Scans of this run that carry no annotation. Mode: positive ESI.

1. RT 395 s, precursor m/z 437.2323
m/e: 116.0717,123.1164,130.0884,171.0970,172.0995,184.0074,185.9892,239.1590,280.1622,307.1330,317.2115,395.0940,403.2470,437.2345
RelativeIntensity: 10.7,9.4,16.0,13.6,20.1,9.6,10.0,11.2,10.5,11.5,11.9,10.0,9.4,100.0

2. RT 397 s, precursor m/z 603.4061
m/e: 172.0970,236.9386,275.1509,291.8299,305.1819,315.1272,316.1054,357.0698,385.1295,455.0978,467.1132,537.7167,562.3676,603.4073
RelativeIntensity: 9.8,4.9,5.1,5.2,5.8,5.3,5.9,5.0,5.0,5.2,5.1,5.5,6.2,100.0

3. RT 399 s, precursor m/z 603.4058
m/e: 114.1097,154.0973,172.0955,186.1122,208.0188,211.0227,250.1082,251.1152,254.0912,341.1519,385.2343,434.2119,447.5047,603.4069
RelativeIntensity: 5.7,5.4,9.8,5.9,5.4,5.4,6.3,5.8,5.7,6.4,10.2,5.6,6.0,100.0

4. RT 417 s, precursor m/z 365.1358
m/e: 97.0640,135.0791,166.0054,172.9559,185.0145,238.0628,253.1259,267.1025,275.1545,278.2556,293.1648,304.1790,363.3037,365.1350
RelativeIntensity: 10.8,12.2,10.1,10.3,10.5,10.8,10.9,10.1,13.8,10.3,10.6,10.3,11.3,100.0

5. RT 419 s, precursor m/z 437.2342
m/e: 97.0620,105.0679,119.0853,128.0683,154.0579,172.0938,238.1210,260.8436,271.1002,317.0602,327.1812,331.1772,385.2541,437.2359
RelativeIntensity: 5.9,6.4,18.5,5.8,6.1,10.8,6.1,6.0,5.8,6.6,6.8,7.8,7.0,100.0

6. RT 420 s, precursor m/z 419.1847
m/e: 98.0791,108.0453,110.0692,149.0204,187.0045,228.0823,232.0259,242.8839,260.0641,316.0629,323.1562,326.1682,417.2396,419.1820
RelativeIntensity: 17.2,21.1,15.7,25.9,15.7,16.0,17.9,15.3,19.8,15.5,17.4,16.7,28.1,100.0

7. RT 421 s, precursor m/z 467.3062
m/e: 125.0294,155.8246,164.9188,172.0979,175.0195,251.1249,254.0938,319.0578,334.6592,357.2143,377.2048,447.2924,449.1888,467.3053
RelativeIntensity: 16.6,15.6,14.6,44.9,14.6,15.0,17.1,14.8,15.8,15.6,15.0,15.2,16.6,100.0

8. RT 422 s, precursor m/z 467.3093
m/e: 135.0098,138.0595,147.1186,172.0945,175.0773,187.0018,191.9956,240.0834,247.0185,283.0778,425.1804,465.1091,465.1958,467.3047
RelativeIntensity: 17.6,11.4,14.4,15.1,10.9,11.2,11.2,12.0,12.3,10.9,11.2,11.2,15.3,100.0

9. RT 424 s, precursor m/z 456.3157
m/e: 87.0471,113.1351,117.0903,172.0981,173.0988,177.0925,177.1225,205.0834,213.0461,284.1723,331.2161,371.2712,389.2495,448.3127
RelativeIntensity: 26.1,17.3,27.1,39.4,16.3,20.6,18.0,100.0,17.3,16.5,16.8,17.0,36.8,15.8

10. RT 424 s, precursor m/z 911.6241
m/e: 132.9872,181.0186,201.0288,222.1650,240.0851,252.0928,366.2210,394.1459,437.1830,499.3744,598.0341,686.7792,719.4725,911.6284
RelativeIntensity: 7.8,8.9,6.4,6.0,11.2,5.7,6.8,5.8,5.9,5.6,5.9,6.0,6.1,100.0

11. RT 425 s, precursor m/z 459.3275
m/e: 104.9946,165.0846,168.0194,172.0963,184.0585,186.1355,189.8558,233.1886,235.0940,291.0797,336.2245,363.1881,443.2512,459.3280
RelativeIntensity: 11.5,15.1,9.4,17.8,9.4,9.0,8.2,9.4,8.0,11.7,8.5,8.6,8.4,100.0

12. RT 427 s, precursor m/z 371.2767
m/e: 111.1164,132.0512,140.0653,142.9792,149.1385,162.0289,235.1457,264.1477,269.0435,275.9491,286.1426,327.2350,369.3062,371.2746
RelativeIntensity: 10.3,9.2,16.1,8.7,13.7,9.1,9.2,9.5,9.2,9.5,10.6,9.5,15.6,100.0

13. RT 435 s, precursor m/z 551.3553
m/e: 127.0402,142.0611,188.8385,197.0970,211.0577,242.0050,248.1406,270.1064,275.2070,397.2463,409.1685,465.2518,490.0461,551.3557
RelativeIntensity: 3.0,3.2,3.2,2.9,3.4,3.2,3.0,3.1,3.2,3.0,3.0,4.5,3.0,100.0

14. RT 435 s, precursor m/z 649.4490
m/e: 123.1187,137.1315,151.0773,175.1142,240.0854,254.0987,299.2611,300.2563,371.1690,472.6676,590.3353,590.3836,647.2515,649.4503
RelativeIntensity: 5.3,5.1,5.3,5.1,5.4,7.5,7.3,6.7,7.5,5.6,5.1,6.2,5.5,100.0

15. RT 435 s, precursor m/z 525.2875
m/e: 105.0700,139.0751,184.0711,211.1848,226.9501,249.1136,250.1163,252.1341,260.1636,300.1021,301.1412,355.0814,467.2024,525.2852
RelativeIntensity: 6.1,5.8,9.0,5.8,5.5,9.6,7.4,7.4,5.8,5.8,25.9,8.6,7.1,100.0

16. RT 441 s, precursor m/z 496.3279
m/e: 101.0583,123.0833,128.9652,156.9457,172.0959,203.1090,212.0915,216.1335,239.1273,268.1133,322.1568,437.2361,464.7274,496.3277
RelativeIntensity: 8.4,7.8,7.8,9.1,19.3,8.7,9.6,13.2,7.9,7.7,11.9,15.6,7.8,100.0

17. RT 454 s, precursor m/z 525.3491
m/e: 89.0596,117.0888,172.0961,186.1152,252.1335,254.1001,297.2377,301.1347,313.1966,343.2218,389.2529,447.2899,458.8320,525.3484
RelativeIntensity: 3.5,3.8,3.6,3.1,3.5,2.8,3.5,3.5,6.5,3.2,3.5,3.0,3.1,100.0

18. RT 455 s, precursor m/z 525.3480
m/e: 87.0432,172.0963,174.0999,185.0061,185.0845,249.1106,268.1166,285.1008,331.2103,357.2118,389.2442,447.2886,501.8064,525.3477
RelativeIntensity: 3.5,9.9,3.5,3.4,3.2,4.7,3.9,3.2,4.0,3.4,5.8,3.7,3.4,100.0

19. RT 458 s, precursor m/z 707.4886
m/e: 129.0960,164.9333,216.0974,217.1302,268.1721,317.1967,317.7008,351.2151,374.2182,391.1873,429.6880,586.3372,625.2223,707.4875
RelativeIntensity: 9.9,10.2,9.4,9.8,9.0,10.8,9.1,9.4,10.1,9.8,8.7,11.7,9.4,100.0

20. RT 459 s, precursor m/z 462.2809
m/e: 131.0024,150.1257,162.1249,172.0967,181.1226,190.1199,208.1334,216.0989,226.1398,290.1353,350.1555,402.2603,403.2621,462.2799
RelativeIntensity: 15.9,10.8,13.0,10.9,54.7,14.3,50.2,13.1,34.6,35.0,29.0,41.0,10.8,100.0

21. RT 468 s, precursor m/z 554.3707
m/e: 117.0890,161.0563,164.9211,174.1394,194.1055,218.1568,301.1396,308.1492,341.2292,388.2496,389.2522,447.2862,469.3423,554.3708
RelativeIntensity: 3.7,2.4,2.6,2.5,2.5,3.3,2.5,3.2,2.5,2.6,7.4,3.8,2.6,100.0

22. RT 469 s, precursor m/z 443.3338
m/e: 142.9389,163.1061,172.0992,191.1123,205.1306,218.0892,240.0804,261.1275,279.1483,317.2124,334.1138,385.1732,397.2721,443.3329
RelativeIntensity: 4.2,4.1,3.9,3.6,3.9,3.7,11.0,4.5,3.5,3.9,3.9,7.3,3.6,100.0

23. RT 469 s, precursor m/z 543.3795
m/e: 117.0925,233.1753,273.1704,313.1992,331.2059,371.2367,389.2511,390.2540,447.2904,448.2989,503.3206,505.3325,540.2745,541.3387
RelativeIntensity: 20.0,19.0,23.8,22.6,56.2,29.2,94.6,18.5,100.0,17.5,29.0,50.0,18.8,20.8

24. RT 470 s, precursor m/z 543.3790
m/e: 117.0905,175.1309,313.1985,331.2061,371.2387,372.2454,389.2506,447.2937,448.3029,487.3130,503.3168,505.3316,507.3408,541.3260
RelativeIntensity: 91.4,41.5,30.7,43.8,25.5,24.0,83.8,100.0,25.7,23.4,28.0,37.7,21.9,25.3

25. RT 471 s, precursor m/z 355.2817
m/e: 95.0844,97.0424,99.0661,123.1120,135.0806,147.1185,163.1062,165.0898,182.0201,184.8848,248.1319,285.0577,299.2142,355.2802
RelativeIntensity: 10.8,10.9,10.9,10.8,11.5,10.1,12.6,10.3,12.1,14.9,10.6,10.8,12.1,100.0

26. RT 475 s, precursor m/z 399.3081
m/e: 117.9575,131.0914,137.0966,149.1145,159.9735,179.0210,233.1416,235.1064,266.8785,299.0630,334.9139,342.7587,366.3204,399.3087
RelativeIntensity: 7.8,6.8,7.3,11.1,6.7,10.3,6.8,7.0,6.8,6.7,6.5,6.6,9.6,100.0

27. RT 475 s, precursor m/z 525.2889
m/e: 110.0609,158.1184,167.0367,172.0973,187.1133,194.9013,242.8561,280.0493,293.1530,447.2068,473.0998,483.2580,523.3152,525.2888
RelativeIntensity: 5.2,6.1,6.2,10.3,5.2,5.2,5.5,7.3,5.4,5.2,5.6,6.8,6.4,100.0

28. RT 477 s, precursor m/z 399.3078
m/e: 59.9019,83.0890,97.0640,117.9575,149.0489,165.0516,167.0932,169.1267,175.0405,189.0023,243.8576,332.1548,394.0593,399.3084
RelativeIntensity: 9.0,13.1,8.7,9.4,10.6,9.8,12.5,8.8,13.0,14.5,8.8,9.1,12.5,100.0

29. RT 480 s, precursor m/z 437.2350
m/e: 82.0306,95.0883,108.0518,109.0580,120.0827,136.0762,172.0952,198.0721,294.0887,332.1728,343.8229,372.2486,430.5129,437.2365
RelativeIntensity: 6.9,6.0,6.1,7.1,5.6,11.7,10.0,5.8,6.6,6.0,5.8,5.9,5.7,100.0

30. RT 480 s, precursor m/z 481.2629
m/e: 87.0415,172.0974,179.1086,197.1332,199.0889,202.1210,217.1146,250.1159,254.1003,283.3051,343.2555,395.8961,479.2328,481.2614
RelativeIntensity: 7.5,14.9,5.2,6.4,5.0,5.0,5.4,5.5,8.1,5.3,5.2,5.1,6.6,100.0

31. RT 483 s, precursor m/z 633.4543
m/e: 164.9392,186.1220,258.1635,286.1428,323.2274,345.2118,347.2593,348.9431,380.1794,417.2577,476.1483,496.2257,507.7337,633.4528
RelativeIntensity: 3.7,3.5,3.4,3.3,4.0,3.5,3.6,4.2,3.8,4.9,3.4,3.5,4.0,100.0

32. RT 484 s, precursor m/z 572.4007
m/e: 117.0925,175.1341,255.1558,313.2018,331.2110,389.2509,390.2565,429.2848,445.2739,447.2922,505.3324,563.3777,569.3121,570.3151
RelativeIntensity: 17.6,17.2,26.7,28.0,58.4,63.9,34.1,22.8,31.9,100.0,65.4,54.5,40.5,27.7

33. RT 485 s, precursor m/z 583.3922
m/e: 89.0630,117.0905,133.0867,175.1295,255.1542,305.2433,389.2508,447.2888,487.3083,505.3327,563.3842,576.4454,581.3297,583.3922
RelativeIntensity: 4.3,2.5,4.4,2.7,3.5,3.5,3.6,3.2,2.5,5.5,3.4,2.5,3.3,100.0

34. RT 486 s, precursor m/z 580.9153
m/e: 117.0884,133.0847,184.8849,211.0952,251.0966,301.1346,305.2514,313.1973,331.2147,387.2382,389.2479,447.2912,505.3373,579.3524
RelativeIntensity: 43.9,32.7,29.8,46.5,39.4,42.6,28.9,27.6,28.2,43.3,38.1,100.0,33.0,52.9

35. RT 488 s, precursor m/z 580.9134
m/e: 117.0882,172.0991,184.8876,193.0990,211.0947,283.3121,331.2116,371.2388,389.2538,413.3813,447.2894,505.3364,578.7629,579.3427
RelativeIntensity: 59.0,38.2,40.1,33.5,100.0,41.5,37.3,50.0,66.0,39.6,50.9,35.4,40.6,50.9

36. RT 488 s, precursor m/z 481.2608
m/e: 89.0598,90.9779,126.0943,195.1235,197.1278,251.2133,254.0973,321.2395,333.0033,349.0511,370.8735,438.4563,478.9157,481.2626
RelativeIntensity: 10.4,7.1,5.8,4.4,4.5,5.6,5.1,4.6,4.7,5.0,4.9,4.4,6.8,100.0

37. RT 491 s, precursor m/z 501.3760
m/e: 55.0105,130.0671,151.1117,172.0966,179.1754,184.8870,193.0558,194.1225,195.0703,221.0351,239.0574,308.9093,341.0499,501.3752
RelativeIntensity: 5.4,6.3,5.7,5.2,5.2,11.1,6.5,5.1,5.1,5.4,7.6,5.1,5.1,100.0

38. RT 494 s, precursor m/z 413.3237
m/e: 87.0398,111.1125,121.0651,130.0815,147.1004,165.0853,258.9150,271.0942,327.0796,337.0056,346.1273,369.1173,411.4721,413.3237
RelativeIntensity: 7.8,6.9,6.3,10.1,6.3,6.5,6.8,6.9,14.7,6.2,6.3,12.0,6.3,100.0

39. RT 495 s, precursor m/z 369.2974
m/e: 95.0846,130.0853,136.1209,145.0143,156.1029,162.9973,163.1217,167.1037,184.8912,197.9521,269.0406,299.1596,366.1611,369.2992
RelativeIntensity: 11.5,10.3,12.5,12.5,11.0,11.2,12.3,11.3,16.8,11.2,10.5,11.2,11.2,100.0

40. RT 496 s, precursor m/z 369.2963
m/e: 81.0703,83.0837,118.9832,123.0778,133.1066,161.9939,172.0919,175.1486,184.9905,269.0459,295.0925,325.2072,327.2261,369.2988
RelativeIntensity: 19.2,18.7,15.5,18.0,15.5,17.2,16.5,15.5,16.7,17.0,15.7,16.0,23.7,100.0

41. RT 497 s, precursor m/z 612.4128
m/e: 99.0779,124.1487,174.1030,190.9010,228.0922,239.1008,243.1319,261.1273,266.0544,305.2445,343.2210,371.2439,513.3792,612.4145
RelativeIntensity: 5.0,3.3,3.4,5.8,5.0,3.5,3.3,4.6,3.2,3.6,4.0,3.2,4.0,100.0

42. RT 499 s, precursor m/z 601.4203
m/e: 117.0915,149.0611,163.1115,175.1342,219.1754,267.1241,323.1852,331.2087,389.2509,415.1758,447.2968,505.3318,527.3062,563.3779
RelativeIntensity: 35.4,24.9,40.2,21.4,23.3,100.0,65.7,44.6,52.6,28.2,60.4,70.0,21.1,42.5

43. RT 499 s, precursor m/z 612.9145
m/e: 142.0896,175.1275,176.8785,184.8902,200.1114,255.1131,270.9828,313.1967,371.2380,389.2496,447.2920,505.3318,575.0580,612.9138
RelativeIntensity: 2.7,2.6,2.5,2.8,2.4,2.5,2.4,4.1,2.7,2.7,3.4,4.3,2.6,100.0

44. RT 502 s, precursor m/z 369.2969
m/e: 117.9619,139.9979,141.0937,163.1571,177.1694,184.8908,260.1221,271.2368,309.2690,327.2352,328.2346,345.1662,366.6593,369.2972
RelativeIntensity: 6.8,6.4,6.1,7.2,7.0,6.7,6.6,7.6,7.4,6.1,8.3,6.1,6.2,100.0

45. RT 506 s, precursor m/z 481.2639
m/e: 125.1630,128.9654,139.0729,181.1221,182.1240,184.8905,208.1388,209.1356,236.1276,237.1322,254.0919,315.1947,479.2431,481.2621
RelativeIntensity: 6.4,6.9,7.8,27.0,8.2,12.0,9.1,6.6,18.1,8.1,6.7,6.9,10.5,100.0

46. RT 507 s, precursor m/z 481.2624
m/e: 90.9742,107.0498,158.0861,172.0995,181.1223,184.8889,186.1522,190.1241,236.1294,254.1381,261.0593,397.2151,479.2412,481.2621
RelativeIntensity: 5.0,6.2,5.9,6.6,10.4,9.9,6.0,8.1,13.6,7.7,5.5,5.2,6.3,100.0

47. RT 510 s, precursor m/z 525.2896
m/e: 82.0614,87.0436,184.8885,238.1104,249.1888,252.8808,274.1171,339.9315,381.3246,402.1111,522.5960,523.2598,523.5781,525.2902
RelativeIntensity: 6.2,6.1,14.0,5.9,6.8,7.0,6.4,6.1,10.2,6.9,6.0,6.2,6.1,100.0

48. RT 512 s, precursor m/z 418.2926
m/e: 105.0662,113.9658,119.0811,135.1210,146.9888,172.0955,184.8873,232.0961,269.0887,306.1659,307.1694,318.9541,375.2780,418.2932
RelativeIntensity: 8.3,7.7,7.7,10.4,9.2,8.4,11.7,7.9,8.0,21.2,11.3,7.7,10.4,100.0

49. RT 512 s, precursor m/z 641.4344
m/e: 132.0882,155.0914,184.8862,186.1265,308.9271,310.2107,331.1240,331.2102,368.0010,447.2935,505.3283,564.3843,623.4368,641.4353
RelativeIntensity: 2.4,2.6,2.5,5.0,2.6,2.4,2.3,3.1,4.7,6.1,3.8,2.7,2.6,100.0

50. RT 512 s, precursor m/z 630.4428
m/e: 117.0889,173.1081,295.0747,314.2006,331.2106,371.2368,389.2539,430.2908,447.2932,505.3371,506.3341,563.3814,621.4204,622.4215
RelativeIntensity: 47.0,23.7,32.6,28.1,61.1,68.3,68.8,27.5,53.9,78.1,40.7,100.0,41.9,26.0

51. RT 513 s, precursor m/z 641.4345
m/e: 117.0937,162.9037,184.8953,186.1217,284.8255,331.2724,338.9502,371.2396,389.2490,390.2508,447.2965,448.3226,505.3259,641.4374
RelativeIntensity: 3.6,2.2,2.4,3.5,2.6,2.0,2.5,3.1,3.8,2.4,2.8,2.0,2.4,100.0

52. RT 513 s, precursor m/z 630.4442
m/e: 115.0785,117.0900,157.1206,175.1339,184.8885,313.2007,331.2072,351.2501,389.2523,447.2944,505.3352,563.3796,564.3818,621.4094
RelativeIntensity: 48.4,57.6,34.7,27.2,27.5,40.5,49.1,37.4,100.0,93.0,70.4,34.4,28.0,41.9

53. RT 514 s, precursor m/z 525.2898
m/e: 120.0809,135.0818,156.1155,160.0016,184.8873,191.0745,194.1976,209.1364,236.1324,362.2694,506.7995,517.9175,523.3613,525.2907
RelativeIntensity: 9.4,6.6,7.4,7.3,9.5,6.9,8.0,7.6,6.9,8.0,6.8,8.5,8.0,100.0

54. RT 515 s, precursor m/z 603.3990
m/e: 139.1211,162.9078,325.2149,333.1448,361.2097,362.1913,389.2091,409.2713,431.2574,491.2701,521.3981,522.4019,543.3751,603.4008
RelativeIntensity: 7.3,8.1,12.1,6.6,7.3,8.1,7.9,9.5,10.0,18.7,13.3,8.9,28.8,100.0

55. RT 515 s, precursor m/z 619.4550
m/e: 115.0756,117.0916,157.1253,172.0965,289.9413,311.9461,331.9509,413.9742,415.9777,455.9846,475.9954,477.9897,540.0087,558.0140
RelativeIntensity: 18.3,13.7,15.3,12.8,26.1,13.5,24.1,21.8,15.9,18.8,21.4,52.6,100.0,14.0

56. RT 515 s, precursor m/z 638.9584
m/e: 117.0937,204.1558,314.1971,331.2119,361.2918,389.2477,447.2973,448.2958,470.7129,505.3357,563.3843,569.3126,576.3849,621.4360
RelativeIntensity: 41.9,31.5,36.1,33.2,29.5,53.1,100.0,35.3,31.1,67.6,44.0,44.0,41.9,81.3

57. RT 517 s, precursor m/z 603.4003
m/e: 269.1517,302.1519,389.2063,390.1860,402.7455,409.2727,410.2744,491.2740,521.3933,522.3932,542.9628,543.3740,544.3787,603.4011
RelativeIntensity: 19.0,12.3,13.2,13.8,11.6,19.1,14.1,21.6,24.0,15.8,11.7,49.4,19.8,100.0

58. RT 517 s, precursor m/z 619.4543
m/e: 157.1226,287.9468,353.9539,393.9736,413.9720,415.9708,455.9841,457.9824,475.9948,477.9955,478.9867,540.0054,558.0205,563.3477
RelativeIntensity: 22.0,18.9,17.2,23.5,22.5,18.0,18.0,18.1,26.3,44.0,18.8,100.0,33.5,13.6

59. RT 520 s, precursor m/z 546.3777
m/e: 207.0664,225.0759,258.1501,276.1610,304.1101,322.1273,377.1933,434.2524,435.2521,437.2155,489.3124,543.3932,544.3875,546.3774
RelativeIntensity: 4.6,5.7,4.3,4.0,6.6,15.5,4.2,22.4,9.2,4.3,4.7,7.8,7.9,100.0

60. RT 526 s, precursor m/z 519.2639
m/e: 95.0910,163.1252,172.0982,251.0519,262.1205,307.1120,308.1201,352.2621,362.1841,363.1734,364.1750,419.2344,517.3510,519.2657
RelativeIntensity: 4.6,4.5,5.9,7.4,4.3,6.2,5.5,4.4,6.4,12.1,4.9,4.3,4.4,100.0

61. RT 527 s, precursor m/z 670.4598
m/e: 87.0533,307.1075,315.2072,332.1924,343.2063,344.2053,361.2104,371.2451,421.2625,447.2949,505.3355,607.4431,667.4083,670.4590
RelativeIntensity: 3.4,4.1,3.4,3.7,8.3,4.3,5.2,3.3,5.1,5.0,5.2,3.2,3.4,100.0

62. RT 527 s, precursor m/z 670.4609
m/e: 172.0985,234.1736,284.8229,331.2112,343.2040,361.2139,422.2616,428.3132,505.3375,506.3442,563.3828,621.4247,622.4187,670.4608
RelativeIntensity: 7.1,2.9,3.1,2.6,5.1,3.8,3.0,2.6,4.8,2.6,5.2,3.5,2.6,100.0

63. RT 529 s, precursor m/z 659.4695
m/e: 117.0910,136.0617,175.1346,313.2038,331.2111,389.2542,447.3007,448.2965,503.3309,505.3381,519.2600,563.3810,564.3953,657.3654
RelativeIntensity: 66.1,29.9,24.7,30.3,40.2,73.3,83.2,38.2,24.7,100.0,40.0,36.9,33.3,26.9

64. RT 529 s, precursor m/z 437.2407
m/e: 105.0934,136.0408,173.1092,185.8869,211.1722,231.1387,247.1051,271.1487,295.1870,300.7387,310.1882,399.2451,434.3611,437.2394
RelativeIntensity: 5.6,5.4,5.4,8.5,6.2,5.6,6.5,6.0,5.4,5.7,6.2,5.6,6.1,100.0

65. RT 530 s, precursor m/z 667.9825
m/e: 175.1369,186.1292,190.1097,331.2153,343.2029,389.2555,447.3062,497.2860,498.2896,505.3387,604.9480,607.4340,619.4042,622.0272
RelativeIntensity: 82.8,48.4,47.9,68.3,58.6,46.2,75.3,90.9,46.2,100.0,46.2,49.5,45.2,47.9

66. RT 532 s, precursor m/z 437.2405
m/e: 107.0874,135.1193,172.0973,184.8929,203.0357,252.8814,306.1435,314.8368,347.1324,390.1655,426.0736,435.2371,435.2752,437.2397
RelativeIntensity: 5.3,5.0,5.4,6.0,5.0,5.3,6.0,5.4,5.7,5.4,5.5,11.3,5.6,100.0

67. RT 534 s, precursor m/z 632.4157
m/e: 265.1292,348.1389,460.2674,461.2635,474.2919,520.2936,572.3950,573.3924,604.4141,605.4249,629.4122,630.4037,630.4591,632.4169
RelativeIntensity: 8.2,8.6,15.0,7.8,11.5,13.2,28.9,13.0,13.0,8.2,18.6,19.8,12.7,100.0

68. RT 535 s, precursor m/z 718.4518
m/e: 194.9997,252.1385,270.1535,364.1721,519.2621,520.2706,523.4661,546.3027,547.3142,598.4208,604.9945,658.4282,716.4428,718.4494
RelativeIntensity: 9.8,10.5,7.8,7.8,10.8,6.8,7.8,14.3,7.0,9.7,6.8,15.2,18.5,100.0

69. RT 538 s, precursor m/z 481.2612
m/e: 81.0758,107.0828,117.0893,123.1144,129.0784,169.1219,172.0965,195.0572,198.1342,240.0836,252.9749,310.2526,419.2182,481.2641
RelativeIntensity: 6.9,6.8,6.4,8.5,7.6,6.9,12.4,6.5,8.6,13.7,6.3,7.3,7.6,100.0

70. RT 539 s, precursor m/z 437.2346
m/e: 149.1289,157.0602,159.0320,184.8882,192.0671,212.2345,234.1197,238.1855,267.1057,273.1464,366.8111,421.0382,435.3079,437.2356
RelativeIntensity: 8.1,7.0,8.2,13.8,7.0,6.7,6.7,6.9,6.3,7.7,6.2,6.8,17.8,100.0

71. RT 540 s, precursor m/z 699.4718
m/e: 140.0849,157.1215,186.1247,186.8902,204.1098,211.1102,240.0841,293.2111,373.1273,379.2923,389.2519,447.3043,563.3871,699.4748
RelativeIntensity: 3.1,4.2,2.5,2.6,2.8,2.7,2.6,2.5,3.2,2.9,3.1,2.7,3.2,100.0

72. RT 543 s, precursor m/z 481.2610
m/e: 97.0503,158.0858,172.0976,181.0960,225.1438,286.8156,364.1397,419.3269,435.3479,439.2012,479.2716,479.3373,479.4461,481.2610
RelativeIntensity: 6.4,6.0,10.0,6.0,6.0,5.9,5.9,6.0,6.5,5.9,9.9,7.7,6.7,100.0

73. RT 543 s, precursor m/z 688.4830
m/e: 117.0934,190.9018,197.1157,233.1755,313.1982,371.2367,389.2520,447.2928,448.3042,503.3238,505.3311,563.3751,621.4208,679.4532
RelativeIntensity: 33.9,21.2,22.8,21.7,35.5,25.8,57.6,100.0,24.0,23.0,33.9,61.1,33.2,21.6

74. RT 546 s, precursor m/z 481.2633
m/e: 81.0701,123.1140,144.0842,172.0964,173.0996,182.1192,204.0613,219.2119,279.2078,336.7457,443.2592,478.7277,479.2665,481.2604
RelativeIntensity: 4.4,4.5,5.1,13.2,5.2,4.4,4.4,5.7,4.6,5.1,4.4,4.5,5.0,100.0

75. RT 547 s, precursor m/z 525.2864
m/e: 93.0715,137.0592,167.0699,184.8898,185.0793,190.9006,194.0833,287.1489,316.1617,354.0747,377.4054,494.3807,523.2756,525.2874
RelativeIntensity: 7.3,5.6,6.1,24.3,8.3,9.8,6.1,5.9,5.7,5.7,6.3,5.9,6.9,100.0

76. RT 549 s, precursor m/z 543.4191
m/e: 133.0628,148.9809,182.9008,184.8888,197.0802,203.0604,207.0995,240.1221,258.1289,403.1871,406.3304,541.2737,541.3963,543.4211
RelativeIntensity: 5.5,7.4,5.5,12.7,5.4,5.7,5.4,6.5,7.0,5.9,5.3,6.6,6.0,100.0

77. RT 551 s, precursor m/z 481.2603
m/e: 83.0817,88.0496,101.0402,115.0289,151.0796,172.0962,180.1182,198.1587,226.0483,240.0789,304.2239,323.3022,421.3521,481.2628
RelativeIntensity: 5.1,5.6,5.0,6.0,5.5,15.1,5.9,6.1,5.9,6.5,7.7,6.0,5.4,100.0

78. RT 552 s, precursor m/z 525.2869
m/e: 143.0172,172.0941,184.8882,190.1187,236.1280,240.0942,246.1112,252.8721,264.1252,277.2185,365.2250,387.1367,523.2881,525.2864
RelativeIntensity: 6.6,12.0,14.3,6.8,7.2,7.2,7.1,12.4,13.6,6.7,7.1,6.8,7.7,100.0

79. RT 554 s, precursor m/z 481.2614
m/e: 46.0032,95.0088,177.1321,184.8904,223.0962,227.8780,242.8471,248.1035,333.2168,341.1519,401.2095,479.2445,479.4545,481.2624
RelativeIntensity: 4.5,4.6,4.9,5.5,6.9,4.6,5.5,4.8,4.7,4.8,4.7,11.0,6.9,100.0

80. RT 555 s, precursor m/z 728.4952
m/e: 97.0835,101.0923,157.1031,172.0982,200.0886,313.2033,337.1765,447.2969,449.3018,487.3122,621.4252,671.4624,679.4655,728.4968
RelativeIntensity: 2.9,2.6,2.9,4.0,2.8,3.2,2.9,6.0,2.6,3.0,3.7,3.5,3.3,100.0

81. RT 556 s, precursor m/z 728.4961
m/e: 140.0777,157.1040,191.1397,254.0945,284.8238,306.1682,389.2573,447.2902,561.3550,621.4274,671.4410,672.4234,672.4564,728.4962
RelativeIntensity: 2.3,2.5,2.2,2.9,2.6,5.4,3.3,5.4,4.4,2.5,2.1,2.5,2.8,100.0

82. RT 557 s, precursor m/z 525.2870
m/e: 123.1141,158.0807,172.0942,184.8875,203.1849,239.9126,247.9470,293.2032,429.1939,441.0817,459.8293,485.0682,523.3674,525.2864
RelativeIntensity: 4.9,4.1,5.5,9.3,4.4,4.2,4.2,4.7,4.3,4.4,4.3,4.2,4.2,100.0

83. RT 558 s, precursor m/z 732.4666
m/e: 98.0633,242.1623,260.1669,306.1696,307.1694,324.1841,366.1873,560.3295,672.4422,728.4986,728.9999,729.4958,730.0003,732.4634
RelativeIntensity: 7.9,7.8,14.3,20.0,9.1,7.7,9.1,7.0,23.8,16.1,52.1,57.0,24.7,100.0

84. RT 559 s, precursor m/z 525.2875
m/e: 111.0431,111.0850,115.0885,172.1082,189.0513,208.0991,286.9434,288.0860,323.0235,329.2348,381.3234,462.0783,523.2757,525.2889
RelativeIntensity: 5.5,5.3,5.6,5.8,6.7,6.2,5.4,5.3,5.5,6.7,5.5,5.4,5.4,100.0

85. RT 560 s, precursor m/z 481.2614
m/e: 102.0478,109.0999,141.1266,145.9946,147.0775,172.0995,180.0995,191.1727,254.1389,268.1137,478.3526,479.3369,479.4328,481.2607
RelativeIntensity: 5.9,5.3,5.6,5.7,5.5,5.6,6.7,5.3,5.6,5.6,6.4,13.7,6.9,100.0

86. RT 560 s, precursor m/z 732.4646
m/e: 105.0557,195.0020,260.1650,288.1599,306.1692,560.3120,672.4492,728.4861,728.9943,729.4988,729.9982,730.4454,730.5046,732.4666
RelativeIntensity: 15.3,18.8,16.2,16.0,39.7,18.2,55.2,17.1,75.5,100.0,25.4,24.5,16.3,95.7

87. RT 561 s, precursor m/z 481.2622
m/e: 86.0946,150.0600,172.0943,183.0809,184.8914,249.1724,314.9153,364.9593,394.3353,406.0098,419.3023,478.3522,479.3331,481.2613
RelativeIntensity: 3.7,4.4,5.9,4.1,4.9,3.7,3.8,3.8,3.9,3.7,3.8,5.4,4.8,100.0

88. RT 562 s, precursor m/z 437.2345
m/e: 111.1374,163.1036,167.0802,172.0950,186.1111,198.9710,207.0310,211.1268,245.1878,270.0930,275.2859,311.3029,421.3604,437.2365
RelativeIntensity: 5.4,5.2,5.5,5.2,7.9,5.4,6.5,5.5,5.5,5.2,5.6,5.5,5.9,100.0

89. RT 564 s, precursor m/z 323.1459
m/e: 167.9960,184.8899,186.0078,201.0176,215.0324,245.9970,248.0100,260.0095,278.0196,290.0217,308.0329,309.0377,321.2773,323.1434
RelativeIntensity: 12.4,22.2,14.7,13.3,15.4,13.0,20.8,44.8,100.0,48.3,58.3,19.0,39.1,22.6

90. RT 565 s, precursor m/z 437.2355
m/e: 109.0952,134.9981,138.0219,138.0990,149.0341,166.1205,172.1009,179.1483,184.8903,203.1706,239.1065,391.3092,435.2707,437.2352
RelativeIntensity: 5.7,8.4,8.7,6.0,7.6,6.3,5.8,6.9,10.0,5.8,7.0,8.3,7.5,100.0

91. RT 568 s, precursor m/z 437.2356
m/e: 116.0781,149.0242,149.1095,150.0263,162.9988,184.8894,185.8835,192.1387,213.1158,239.0053,281.2246,393.3086,435.2129,437.2349
RelativeIntensity: 6.6,63.1,5.7,14.4,5.7,10.5,5.8,5.4,7.0,5.3,6.0,5.7,5.7,100.0

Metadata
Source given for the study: environmental samples
Mass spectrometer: maXis
Preparation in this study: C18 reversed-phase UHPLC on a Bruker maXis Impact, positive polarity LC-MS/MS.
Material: bacterial isolate
Setting: cave
Project: Cave Bacteria Metabolic Profiling
Accession: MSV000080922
